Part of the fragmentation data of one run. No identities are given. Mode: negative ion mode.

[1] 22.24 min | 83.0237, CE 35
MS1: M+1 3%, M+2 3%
<mzs>83.0238 65.0132 68.0003</mzs>
<intensities>100 2 1</intensities>

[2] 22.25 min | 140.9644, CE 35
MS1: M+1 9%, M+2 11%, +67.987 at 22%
<mzs>74.9925 63.9612 114.0085 99.0552</mzs>
<intensities>100 7 2 2</intensities>

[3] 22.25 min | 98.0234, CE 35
<mzs>98.0235 66.0085 70.0286 80.0241 52.9801</mzs>
<intensities>100 6 5 3 1</intensities>

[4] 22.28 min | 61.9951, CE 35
<mzs>61.9871 61.9952 60.9919</mzs>
<intensities>100 61 1</intensities>

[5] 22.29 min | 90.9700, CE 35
<mzs>90.9701 50.0024 74.9895 64.0180 68.0998 78.9615 73.8907 87.9883 62.0293 61.9676</mzs>
<intensities>100 11 9 2 1 1 1 1 1 1</intensities>

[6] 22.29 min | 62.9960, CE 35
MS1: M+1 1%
<mzs>62.9961 60.9919</mzs>
<intensities>100 1</intensities>

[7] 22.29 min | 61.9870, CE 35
<mzs>61.9872 61.9952 60.9919</mzs>
<intensities>100 59 1</intensities>

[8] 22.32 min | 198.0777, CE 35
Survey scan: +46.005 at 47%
<mzs>171.0668 172.9761 132.9831 74.9926 65.0133 157.0509 198.0781 144.0558 106.0399 158.0589 130.0399 93.0334 156.0559 80.9155</mzs>
<intensities>100 57 51 46 44 37 36 32 26 20 19 18 18 16</intensities>

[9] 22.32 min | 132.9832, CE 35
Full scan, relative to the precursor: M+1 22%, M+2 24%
<mzs>132.9832 74.9926 65.0133 91.0290 93.0001 106.0398 82.0397 92.0323 67.0288 92.0241 105.0447</mzs>
<intensities>100 9 3 2 2 2 1 1 1 1 1</intensities>

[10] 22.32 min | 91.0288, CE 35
<mzs>91.0289 50.0024 74.9895 64.0180 69.9629 55.9744</mzs>
<intensities>100 25 21 5 2 2</intensities>

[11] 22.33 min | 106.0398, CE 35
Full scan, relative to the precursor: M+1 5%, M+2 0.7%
<mzs>106.0398 65.0133 64.0180 79.0289</mzs>
<intensities>100 13 11 1</intensities>

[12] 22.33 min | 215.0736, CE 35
<mzs>215.0736 66.9648 148.9609 149.1155 65.9570 147.0999 174.9406 143.9997 144.0081 93.0527 192.9508 138.0388 92.0493 142.9962</mzs>
<intensities>100 22 18 13 12 8 5 5 4 4 3 3 3 3</intensities>

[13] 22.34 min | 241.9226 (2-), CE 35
<mzs>228.9333 241.9225 74.9925 215.9434 229.4339 202.9538 216.4433 228.9052 203.4543 75.9933 330.9360 356.8941 250.9393 87.2004</mzs>
<intensities>100 92 75 45 29 20 17 16 14 12 11 11 10 10</intensities>

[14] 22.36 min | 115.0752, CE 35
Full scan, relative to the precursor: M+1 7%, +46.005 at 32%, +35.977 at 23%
<mzs>115.0752 74.9925 73.0395 71.0489 71.0125 89.0134 59.0125 58.0286 112.9831 97.9300 72.9171 78.9600 78.8991</mzs>
<intensities>100 56 32 23 10 7 6 6 5 5 4 4 4</intensities>

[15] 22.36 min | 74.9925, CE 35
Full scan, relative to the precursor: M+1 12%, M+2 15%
<mzs>74.9925</mzs>
<intensities>100</intensities>

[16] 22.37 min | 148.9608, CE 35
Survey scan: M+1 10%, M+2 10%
<mzs>148.9609 74.9926 106.0398 75.9934 122.0350</mzs>
<intensities>100 59 4 2 1</intensities>

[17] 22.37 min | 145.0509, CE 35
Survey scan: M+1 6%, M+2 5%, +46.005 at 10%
<mzs>118.0399 145.0510 77.0133 65.0133 104.0242 64.0180 90.0083 105.0318 105.0446 91.0289</mzs>
<intensities>100 45 12 8 3 3 3 3 3 2</intensities>

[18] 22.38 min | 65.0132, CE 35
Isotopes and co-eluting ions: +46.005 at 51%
<mzs>65.0133 64.0055</mzs>
<intensities>100 2</intensities>

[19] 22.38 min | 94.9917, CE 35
<mzs>76.9688 94.9918 68.0130 78.9177</mzs>
<intensities>100 53 3 2</intensities>

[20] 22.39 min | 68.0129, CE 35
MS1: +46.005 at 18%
<mzs>68.0130 50.0024 65.9973</mzs>
<intensities>100 36 3</intensities>

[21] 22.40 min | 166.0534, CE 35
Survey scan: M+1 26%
<mzs>166.0537 79.9562 124.0505 97.0395 82.0399 81.0447 74.9926 65.0134 139.0506 125.0344 67.0291 58.0286 80.9640 123.0554</mzs>
<intensities>100 52 16 14 8 7 6 5 5 5 3 3 3 3</intensities>

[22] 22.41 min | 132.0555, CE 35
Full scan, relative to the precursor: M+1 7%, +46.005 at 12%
<mzs>91.0289 132.0556 67.0289 105.0446 81.0446 65.0132 74.9925 64.0180 50.0024 58.0286 77.0133 106.0397 90.0166 74.9947</mzs>
<intensities>100 97 68 30 20 16 13 8 5 5 3 3 3 2</intensities>

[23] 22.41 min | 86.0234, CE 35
<mzs>86.0235 68.0131 57.9923 76.0175</mzs>
<intensities>100 4 3 3</intensities>

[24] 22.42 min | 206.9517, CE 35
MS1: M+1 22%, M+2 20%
<mzs>206.9518 132.9832 74.9925 188.9408</mzs>
<intensities>100 8 1 1</intensities>

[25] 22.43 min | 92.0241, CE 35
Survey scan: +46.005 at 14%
<mzs>65.0133 92.0242 50.0024</mzs>
<intensities>100 59 6</intensities>

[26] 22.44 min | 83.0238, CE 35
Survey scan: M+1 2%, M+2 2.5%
<mzs>83.0238 65.0133 68.0003</mzs>
<intensities>100 2 1</intensities>

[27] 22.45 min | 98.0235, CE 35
<mzs>98.0235 66.0085 80.0242 70.0286 68.0241 80.0130 67.0979 77.0357</mzs>
<intensities>100 5 5 4 2 2 1 1</intensities>

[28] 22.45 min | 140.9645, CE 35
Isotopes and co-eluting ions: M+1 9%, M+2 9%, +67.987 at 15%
<mzs>74.9925 63.9612 99.0551 75.9934</mzs>
<intensities>100 6 3 3</intensities>

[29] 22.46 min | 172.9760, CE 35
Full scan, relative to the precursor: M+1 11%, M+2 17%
<mzs>132.9833 172.9761 74.9926 154.9589 90.9701 132.0557 146.0351 65.0133 119.0239 154.9471 91.0289 106.0399 67.0289 133.9841</mzs>
<intensities>100 88 50 24 14 12 12 9 7 6 6 4 4 3</intensities>

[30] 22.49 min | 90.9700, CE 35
<mzs>90.9701 74.9895 50.0024 64.0180 65.0134 53.8931 83.9643 60.0734</mzs>
<intensities>100 9 9 2 1 1 1 1</intensities>

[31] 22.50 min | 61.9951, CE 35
<mzs>61.9872 61.9952 60.9919</mzs>
<intensities>100 62 1</intensities>

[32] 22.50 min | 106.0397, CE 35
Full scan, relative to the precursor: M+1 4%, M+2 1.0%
<mzs>106.0399 65.0133 64.0180 93.0382</mzs>
<intensities>100 14 11 1</intensities>

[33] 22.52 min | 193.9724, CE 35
<mzs>193.9724 82.0396 61.9871 75.9757 144.1788 61.8965 77.1008 80.0700</mzs>
<intensities>100 3 3 2 2 2 2 2</intensities>

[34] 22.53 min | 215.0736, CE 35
<mzs>215.0736 66.9648 148.9609 149.1156 65.9570 147.0998 144.0080 143.9998 93.0527 174.9402 192.9509 142.9965 92.0493 74.9925</mzs>
<intensities>100 21 20 14 11 9 5 5 4 4 4 3 3 3</intensities>

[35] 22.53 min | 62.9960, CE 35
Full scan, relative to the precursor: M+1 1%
<mzs>62.9961 60.9919</mzs>
<intensities>100 1</intensities>

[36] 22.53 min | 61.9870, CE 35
<mzs>61.9872 61.9953 60.9919</mzs>
<intensities>100 63 1</intensities>

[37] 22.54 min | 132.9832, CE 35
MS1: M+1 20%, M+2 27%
<mzs>132.9833 74.9926 91.0290 106.0400 65.0133 93.0002 82.0398 92.0241 105.0446 92.0322 65.9973 67.0290 106.0480 68.0241</mzs>
<intensities>100 8 5 4 3 2 1 1 1 1 1 1 1 1</intensities>

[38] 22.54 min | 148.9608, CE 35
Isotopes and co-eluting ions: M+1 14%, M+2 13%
<mzs>148.9609 74.9926 106.0398 122.0348 75.9933</mzs>
<intensities>100 60 4 2 1</intensities>

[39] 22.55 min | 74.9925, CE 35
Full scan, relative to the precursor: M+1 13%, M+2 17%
<mzs>74.9925</mzs>
<intensities>100</intensities>

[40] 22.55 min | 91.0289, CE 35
<mzs>91.0289 50.0024 74.9895 64.0180 65.0133 56.9501 59.0127</mzs>
<intensities>100 20 17 3 2 1 1</intensities>

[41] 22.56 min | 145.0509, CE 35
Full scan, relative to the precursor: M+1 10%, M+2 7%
<mzs>118.0398 145.0509 77.0132 65.0133 91.0288 64.0181 105.0317 104.0241 130.0275 65.9972</mzs>
<intensities>100 44 12 7 5 4 3 3 2 2</intensities>

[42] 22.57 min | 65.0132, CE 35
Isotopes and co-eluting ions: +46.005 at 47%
<mzs>65.0133 64.0054</mzs>
<intensities>100 2</intensities>

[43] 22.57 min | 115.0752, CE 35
<mzs>115.0752 74.9925 73.0395 71.0490 89.0132 71.0127 97.0282 65.0133 74.0233 64.0181 59.0125 53.9938</mzs>
<intensities>100 58 33 23 14 11 8 5 5 5 5 4</intensities>

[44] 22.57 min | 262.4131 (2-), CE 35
<mzs>258.9277 249.9108 258.4288 262.4135 74.9925 257.9284 236.9216 271.4183 271.9192 270.9185 235.9332 236.4339 222.9135 223.9319</mzs>
<intensities>100 88 78 78 53 48 47 47 46 41 26 25 25 24</intensities>

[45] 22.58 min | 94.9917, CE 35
<mzs>76.9688 94.9918 68.0129 78.9176</mzs>
<intensities>100 58 4 2</intensities>

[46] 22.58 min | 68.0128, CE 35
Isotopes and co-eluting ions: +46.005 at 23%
<mzs>68.0129 50.0024 65.9973</mzs>
<intensities>100 35 3</intensities>

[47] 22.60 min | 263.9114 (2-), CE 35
<mzs>250.9221 224.9425 237.9323 259.9270 215.9373 259.4280 250.4114 250.9099 225.4433 263.9120 251.4228 202.9474 238.4321 216.4377</mzs>
<intensities>100 93 78 69 49 37 33 33 33 31 30 26 26 23</intensities>

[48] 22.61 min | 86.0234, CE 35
<mzs>86.0235 68.0128 64.0362</mzs>
<intensities>100 5 3</intensities>

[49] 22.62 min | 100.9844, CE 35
<mzs>58.0286 74.9925 56.9945 60.9919 57.0334 78.9719 100.9840 79.1089 99.0788</mzs>
<intensities>100 69 65 35 22 17 16 16 16</intensities>

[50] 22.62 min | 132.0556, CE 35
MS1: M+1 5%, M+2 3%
<mzs>91.0289 132.0556 67.0289 105.0445 81.0446 65.0133 74.9925 64.0180 50.0024 58.0285 77.0133 89.0131</mzs>
<intensities>100 94 71 28 20 15 11 6 4 3 3 2</intensities>

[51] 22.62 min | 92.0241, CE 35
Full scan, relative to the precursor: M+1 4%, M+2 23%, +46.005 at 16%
<mzs>65.0133 92.0241 50.0024 51.0057</mzs>
<intensities>100 61 6 2</intensities>

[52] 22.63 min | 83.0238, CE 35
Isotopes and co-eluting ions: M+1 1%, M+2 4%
<mzs>83.0238 65.0133 65.9973 68.0004</mzs>
<intensities>100 2 1 1</intensities>

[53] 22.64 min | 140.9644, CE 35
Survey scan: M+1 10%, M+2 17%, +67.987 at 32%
<mzs>74.9925 63.9612 99.0552 114.0086 140.9645</mzs>
<intensities>100 5 4 2 2</intensities>

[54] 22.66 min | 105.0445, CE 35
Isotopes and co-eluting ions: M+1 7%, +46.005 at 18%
<mzs>105.0445 64.0180 65.0133 78.0336 90.9702 79.0685 79.0610 76.9900</mzs>
<intensities>100 26 4 2 1 1 1 1</intensities>

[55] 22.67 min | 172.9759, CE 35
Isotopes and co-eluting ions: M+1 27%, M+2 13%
<mzs>132.9832 172.9760 74.9925 154.9588 146.0349 132.0556 90.9701 119.0239 65.0133 91.0289 106.0399 154.9472 146.0715 131.0352</mzs>
<intensities>100 83 47 28 19 18 12 11 10 8 6 6 5 4</intensities>

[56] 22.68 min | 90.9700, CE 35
<mzs>90.9701 50.0024 74.9895 64.0180 65.0132 70.0925</mzs>
<intensities>100 11 9 2 1 1</intensities>

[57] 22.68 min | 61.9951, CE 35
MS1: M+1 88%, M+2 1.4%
<mzs>61.9872 61.9952 60.9919</mzs>
<intensities>100 60 1</intensities>

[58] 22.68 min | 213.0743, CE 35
<mzs>213.0780 64.9690 149.1155 63.9612 147.0999 142.0041 141.0006 93.0527 92.0493 136.0428 157.0154 137.0462 65.9684 156.0115</mzs>
<intensities>100 21 12 10 8 5 3 3 3 3 2 2 2 2</intensities>

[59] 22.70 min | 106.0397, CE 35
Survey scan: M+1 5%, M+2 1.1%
<mzs>106.0398 65.0133 64.0180 79.0289</mzs>
<intensities>100 16 11 1</intensities>

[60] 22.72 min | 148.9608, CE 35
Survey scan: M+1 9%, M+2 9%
<mzs>148.9609 74.9925 106.0398 75.9934</mzs>
<intensities>100 58 4 2</intensities>

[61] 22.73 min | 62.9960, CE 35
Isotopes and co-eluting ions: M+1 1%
<mzs>62.9962</mzs>
<intensities>100</intensities>

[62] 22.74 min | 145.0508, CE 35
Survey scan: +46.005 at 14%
<mzs>118.0398 145.0509 77.0132 65.0133 64.0180 105.0320 104.0242 92.0241 91.0288 130.0276 65.9972</mzs>
<intensities>100 48 8 8 4 3 3 3 2 2 2</intensities>

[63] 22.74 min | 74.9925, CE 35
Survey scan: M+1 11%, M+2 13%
<mzs>74.9925</mzs>
<intensities>100</intensities>

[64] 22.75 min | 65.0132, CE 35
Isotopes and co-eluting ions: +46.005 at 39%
<mzs>65.0133 64.0054</mzs>
<intensities>100 2</intensities>

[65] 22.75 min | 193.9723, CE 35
<mzs>193.9724 191.9750 82.0397 167.0353 136.9387 96.0075 65.0133 114.0747 73.8758 124.8888 124.9394 167.0438 129.1217 68.0977</mzs>
<intensities>100 4 3 2 2 2 2 2 2 2 2 2 2 2</intensities>

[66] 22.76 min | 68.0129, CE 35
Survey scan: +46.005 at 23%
<mzs>68.0129 50.0024 65.9973</mzs>
<intensities>100 31 3</intensities>

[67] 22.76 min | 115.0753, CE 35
<mzs>115.0752 74.9925 73.0395 71.0490 71.0126 89.0131 65.0132 59.0126 97.0283 58.0284 74.0943 75.9716 71.0350</mzs>
<intensities>100 69 41 23 12 12 9 6 6 5 5 4 4</intensities>

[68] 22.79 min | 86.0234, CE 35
<mzs>86.0235 59.0126 68.0131 78.8706 78.9395 61.0643</mzs>
<intensities>100 4 4 2 2 2</intensities>

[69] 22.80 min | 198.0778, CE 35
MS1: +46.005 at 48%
<mzs>171.0669 198.0775 172.9760 132.9832 157.0512 144.0558 65.0133 156.0560 74.9926 80.9156 78.9177 158.0590 106.0399 75.9935</mzs>
<intensities>100 41 36 35 30 29 27 25 24 23 17 14 13 12</intensities>

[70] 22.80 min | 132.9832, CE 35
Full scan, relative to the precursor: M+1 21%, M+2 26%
<mzs>132.9834 74.9926 91.0290 106.0399 65.0134 93.0001 82.0398 105.0447 67.0290 64.0181 92.0323</mzs>
<intensities>100 7 3 3 3 2 1 1 1 1 1</intensities>

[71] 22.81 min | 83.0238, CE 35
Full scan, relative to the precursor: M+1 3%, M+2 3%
<mzs>83.0239 65.0133 68.0003 65.9973 56.0003</mzs>
<intensities>100 2 1 1 1</intensities>

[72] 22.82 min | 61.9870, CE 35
<mzs>61.9871 61.9952 60.9919</mzs>
<intensities>100 64 1</intensities>

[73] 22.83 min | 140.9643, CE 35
<mzs>74.9926 63.9612 99.0552 114.0086</mzs>
<intensities>100 7 4 3</intensities>

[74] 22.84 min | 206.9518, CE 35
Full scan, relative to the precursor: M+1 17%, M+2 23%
<mzs>206.9518 132.9832 74.9925 188.9410 82.0399</mzs>
<intensities>100 7 1 1 1</intensities>

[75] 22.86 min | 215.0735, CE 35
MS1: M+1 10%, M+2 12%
<mzs>215.0736 66.9648 148.9609 149.1154 65.9570 147.0998 143.9998 144.0082 142.9964 93.0528 174.9400 74.9925 92.0493 138.0385</mzs>
<intensities>100 23 17 13 10 9 5 4 4 3 3 3 3 2</intensities>

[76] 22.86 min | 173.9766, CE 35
<mzs>133.9840 173.9768 74.9926 132.9833 147.0664 132.0557 148.9608 65.0133 75.9934 147.0555 133.0396 133.0510 147.0190 91.0289</mzs>
<intensities>100 94 50 38 32 32 28 27 26 24 22 18 18 18</intensities>

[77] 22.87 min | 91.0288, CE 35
<mzs>91.0289 50.0024 74.9895 64.0181 80.0476 65.0133 80.0600</mzs>
<intensities>100 28 16 5 2 2 2</intensities>

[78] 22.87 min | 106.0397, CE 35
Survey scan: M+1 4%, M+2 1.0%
<mzs>106.0398 65.0133 64.0180 79.0289</mzs>
<intensities>100 15 10 1</intensities>

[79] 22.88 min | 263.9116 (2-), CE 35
<mzs>224.9422 237.9324 259.9265 250.9238 215.9369 250.9109 238.4322 228.9261 263.9118 225.4422 259.4276 250.4122 202.9473 251.4225</mzs>
<intensities>100 92 57 54 45 33 32 32 31 31 27 27 25 21</intensities>

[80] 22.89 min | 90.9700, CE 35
<mzs>90.9701 50.0024 74.9896 64.0181 63.9080</mzs>
<intensities>100 9 7 2 1</intensities>

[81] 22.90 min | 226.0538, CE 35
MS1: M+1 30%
<mzs>156.0115 57.0333 226.0538 141.0005 92.0492 199.0620 74.9925 65.0132 172.0506 93.0331 64.9691 63.9611</mzs>
<intensities>100 92 67 31 9 5 4 3 3 3 2 2</intensities>

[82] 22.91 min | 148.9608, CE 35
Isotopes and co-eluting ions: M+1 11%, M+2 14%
<mzs>148.9609 74.9926 106.0398 75.9933 122.0349 65.9973 90.9701</mzs>
<intensities>100 56 4 1 1 1 1</intensities>

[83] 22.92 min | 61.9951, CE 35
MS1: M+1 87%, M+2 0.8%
<mzs>61.9871 61.9952 60.9919</mzs>
<intensities>100 64 1</intensities>

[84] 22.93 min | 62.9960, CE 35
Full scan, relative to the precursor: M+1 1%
<mzs>62.9961 60.9919</mzs>
<intensities>100 1</intensities>

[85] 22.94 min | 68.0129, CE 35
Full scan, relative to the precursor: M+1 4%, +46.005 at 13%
<mzs>68.0130 50.0024 65.9973</mzs>
<intensities>100 26 3</intensities>

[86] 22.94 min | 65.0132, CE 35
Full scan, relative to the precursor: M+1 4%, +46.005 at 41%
<mzs>65.0132 64.0054</mzs>
<intensities>100 2</intensities>

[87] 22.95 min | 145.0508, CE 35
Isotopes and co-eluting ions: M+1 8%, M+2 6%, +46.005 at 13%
<mzs>118.0399 145.0510 77.0133 65.0132 64.0181 104.0243 105.0321 92.0241 91.0289 119.0240 65.9973</mzs>
<intensities>100 47 10 8 4 4 3 3 3 3 2</intensities>

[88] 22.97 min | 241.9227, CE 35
<mzs>228.9330 241.9228 74.9925 215.9433 219.0087 215.0937 65.0133 132.0556 215.0572 202.9529 76.9901 65.9973 133.0398 79.0682</mzs>
<intensities>100 88 69 43 36 16 13 12 12 11 11 10 9 9</intensities>

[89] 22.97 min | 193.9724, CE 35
<mzs>193.9725 191.9750 82.0398 109.0396 65.9972 167.0354 139.0502 123.0554 125.0342 151.0503 107.0237 137.0339 124.9235 61.9872</mzs>
<intensities>100 4 3 3 3 2 2 2 2 2 2 2 2 2</intensities>

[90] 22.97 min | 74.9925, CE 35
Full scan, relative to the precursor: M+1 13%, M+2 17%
<mzs>74.9926</mzs>
<intensities>100</intensities>

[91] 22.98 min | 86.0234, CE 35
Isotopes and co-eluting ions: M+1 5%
<mzs>86.0235 68.0129 57.9923 81.9271 72.9657</mzs>
<intensities>100 4 2 2 2</intensities>

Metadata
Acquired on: Q Exactive
This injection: run type: pooled QC; method: HILIC negative mode DDA; material: Marine particulate matter; chromatography: HILIC; SeQuant ZIC- pHILIC (150 x 2.1mm,5um)
Data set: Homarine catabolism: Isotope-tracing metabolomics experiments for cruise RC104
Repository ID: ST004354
